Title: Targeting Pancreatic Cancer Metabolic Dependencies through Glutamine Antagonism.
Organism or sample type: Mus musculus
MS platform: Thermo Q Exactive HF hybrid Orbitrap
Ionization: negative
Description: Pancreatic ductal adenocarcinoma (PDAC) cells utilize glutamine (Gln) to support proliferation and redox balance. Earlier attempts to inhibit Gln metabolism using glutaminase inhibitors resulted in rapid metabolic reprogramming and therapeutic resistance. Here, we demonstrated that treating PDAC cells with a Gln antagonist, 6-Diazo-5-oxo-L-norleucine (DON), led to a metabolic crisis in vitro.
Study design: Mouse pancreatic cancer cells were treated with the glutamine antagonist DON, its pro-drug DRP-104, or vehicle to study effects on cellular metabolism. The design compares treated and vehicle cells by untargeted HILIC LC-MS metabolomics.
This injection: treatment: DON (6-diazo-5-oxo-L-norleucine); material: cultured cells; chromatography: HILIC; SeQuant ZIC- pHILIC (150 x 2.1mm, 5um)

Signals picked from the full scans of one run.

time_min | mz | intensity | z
24.85 | 612.5211 | 7.7e4 | -
24.85 | 216.6953 | 7.6e4 | -
24.85 | 333.4513 | 7.5e4 | -
24.85 | 296.9179 | 7.2e4 | -
24.85 | 613.0712 | 7.2e4 | -
24.85 | 336.3497 | 7.0e4 | -
24.85 | 77.9926 | 6.8e4 | -
24.85 | 78.0559 | 6.6e4 | -
24.85 | 87.2407 | 6.0e4 | -
24.85 | 398.9762 | 5.5e4 | -
24.85 | 180.9250 | 5.1e4 | -
24.85 | 458.8247 | 4.1e4 | -
24.87 | 77.9878 | 1.6e5 | -
24.87 | 78.0162 | 1.3e5 | -
24.87 | 228.1143 | 1.2e5 | -
24.87 | 229.7524 | 1.0e5 | -
24.87 | 207.0021 | 9.3e4 | -
24.87 | 116.9331 | 8.6e4 | -
24.87 | 162.9839 | 8.5e4 | -
24.87 | 93.7387 | 8.5e4 | -
24.87 | 162.9333 | 7.8e4 | -
24.87 | 121.9243 | 7.4e4 | -
24.87 | 375.8687 | 6.7e4 | -
24.87 | 168.9605 | 5.1e4 | -
24.87 | 104.6393 | 4.9e4 | -
24.87 | 362.8904 | 4.6e4 | -
24.87 | 352.8611 | 4.2e4 | -
24.91 | 78.0128 | 1.3e5 | -
24.91 | 908.7039 | 9.0e4 | -
24.91 | 78.0249 | 7.8e4 | -
24.91 | 93.7379 | 6.8e4 | -
24.91 | 78.0032 | 6.7e4 | -
24.91 | 204.9558 | 4.1e4 | -
24.93 | 190.9540 | 1.4e5 | -
24.93 | 303.9079 | 1.0e5 | -
24.93 | 121.8979 | 9.9e4 | -
24.93 | 378.8849 | 9.6e4 | -
24.93 | 487.3831 | 9.4e4 | -
24.93 | 207.0037 | 8.4e4 | -
24.93 | 82.9723 | 8.1e4 | -
